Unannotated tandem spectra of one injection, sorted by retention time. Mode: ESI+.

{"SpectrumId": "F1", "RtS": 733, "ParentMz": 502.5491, "peaks": [[159.042, 43], [227.061, 100], [228.066, 56], [243.037, 28], [265.052, 28], [289.798, 33], [295.089, 27], [301.363, 35], [363.100, 33], [370.187, 28], [459.393, 33], [468.733, 25], [500.611, 36], [500.767, 65]]}

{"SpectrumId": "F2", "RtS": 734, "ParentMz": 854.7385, "peaks": [[126.007, 21], [175.035, 21], [201.048, 21], [227.063, 100], [235.238, 20], [390.049, 21], [431.134, 37], [459.413, 21], [501.159, 25], [717.294, 21], [717.893, 24], [742.894, 67], [743.891, 24], [851.981, 24]]}

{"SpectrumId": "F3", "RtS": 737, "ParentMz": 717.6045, "peaks": [[159.041, 17], [227.064, 54], [363.111, 32], [405.465, 22], [448.123, 17], [494.829, 18], [563.051, 16], [565.695, 100], [566.687, 43], [567.183, 22], [567.700, 23], [602.757, 20], [650.873, 18], [653.847, 16]]}

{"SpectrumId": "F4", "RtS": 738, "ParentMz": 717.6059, "peaks": [[227.063, 100], [243.294, 17], [363.111, 15], [431.134, 19], [447.115, 19], [448.128, 32], [565.688, 51], [566.697, 38], [581.566, 16], [601.744, 99], [602.753, 49], [603.749, 18], [619.772, 15], [703.212, 31]]}

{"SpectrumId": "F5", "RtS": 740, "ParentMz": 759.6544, "peaks": [[159.042, 21], [217.032, 20], [227.066, 25], [271.115, 13], [487.970, 13], [522.872, 14], [523.853, 15], [535.601, 31], [647.776, 100], [648.781, 47], [756.908, 27], [757.066, 15], [757.408, 60], [757.919, 23]]}

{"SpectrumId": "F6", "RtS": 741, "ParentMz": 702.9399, "peaks": [[159.044, 49], [227.067, 98], [228.068, 15], [363.110, 40], [431.133, 100], [432.135, 25], [433.139, 11], [495.518, 14], [499.158, 19], [567.188, 28], [568.183, 13], [633.841, 11], [635.209, 11], [700.149, 9]]}

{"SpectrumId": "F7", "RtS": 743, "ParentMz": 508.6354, "peaks": [[172.091, 41], [179.078, 44], [201.050, 40], [217.024, 43], [237.186, 41], [244.075, 46], [373.356, 47], [440.383, 46], [441.528, 49], [466.732, 63], [469.219, 46], [505.617, 41], [505.760, 68], [506.808, 100]]}

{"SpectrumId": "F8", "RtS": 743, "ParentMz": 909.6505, "peaks": [[227.065, 100], [295.086, 19], [363.112, 16], [431.136, 28], [499.147, 14], [537.499, 31], [555.515, 18], [567.173, 28], [631.570, 18], [635.196, 36], [703.228, 24], [759.948, 14], [846.049, 15], [907.044, 22]]}

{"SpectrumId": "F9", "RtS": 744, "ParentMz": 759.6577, "peaks": [[227.067, 10], [421.098, 8], [423.415, 12], [517.564, 10], [518.582, 11], [535.591, 49], [536.601, 12], [647.777, 100], [648.779, 43], [649.784, 12], [756.910, 22], [757.412, 22], [757.912, 15], [758.148, 9]]}

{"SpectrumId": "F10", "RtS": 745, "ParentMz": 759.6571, "peaks": [[227.066, 12], [363.110, 6], [423.414, 11], [431.133, 8], [517.574, 15], [535.595, 22], [536.597, 12], [647.779, 100], [648.785, 24], [649.788, 19], [756.913, 8], [757.414, 8], [757.915, 12], [757.972, 5]]}

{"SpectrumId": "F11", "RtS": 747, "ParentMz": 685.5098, "peaks": [[159.047, 42], [227.067, 100], [353.030, 35], [380.120, 40], [390.056, 37], [431.132, 42], [514.212, 38], [567.180, 60], [601.195, 40], [620.848, 47], [626.930, 36], [650.749, 41], [651.826, 41], [683.058, 50]]}

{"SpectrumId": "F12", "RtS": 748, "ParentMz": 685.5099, "peaks": [[159.046, 40], [201.048, 39], [227.068, 100], [295.088, 38], [345.061, 44], [354.323, 37], [363.114, 69], [432.139, 36], [480.155, 40], [522.854, 42], [524.107, 39], [557.092, 35], [560.829, 37], [619.839, 36]]}

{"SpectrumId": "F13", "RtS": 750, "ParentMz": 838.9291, "peaks": [[154.132, 6], [159.046, 31], [227.069, 100], [294.037, 7], [295.092, 9], [363.118, 8], [431.133, 17], [446.445, 7], [499.163, 8], [567.176, 41], [635.209, 8], [703.231, 31], [771.250, 13], [773.269, 7]]}

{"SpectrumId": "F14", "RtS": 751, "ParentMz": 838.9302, "peaks": [[158.978, 17], [226.975, 100], [227.981, 6], [362.964, 22], [430.958, 31], [431.971, 7], [498.953, 14], [566.948, 44], [567.954, 9], [634.945, 27], [702.941, 41], [704.948, 7], [770.936, 11], [838.932, 8]]}

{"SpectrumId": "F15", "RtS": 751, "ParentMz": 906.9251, "peaks": [[158.979, 14], [226.976, 100], [362.967, 19], [420.934, 12], [430.960, 20], [498.950, 13], [566.947, 13], [632.332, 15], [634.940, 30], [635.371, 12], [702.939, 19], [770.941, 32], [903.656, 14], [904.663, 18]]}

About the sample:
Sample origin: Cyanobacteria
Acquired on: maXis
Preparation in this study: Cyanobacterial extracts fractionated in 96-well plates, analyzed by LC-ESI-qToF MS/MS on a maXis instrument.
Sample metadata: method: LC-ESI-qToF MS/MS, maXis
Dataset: Cyanobacteria
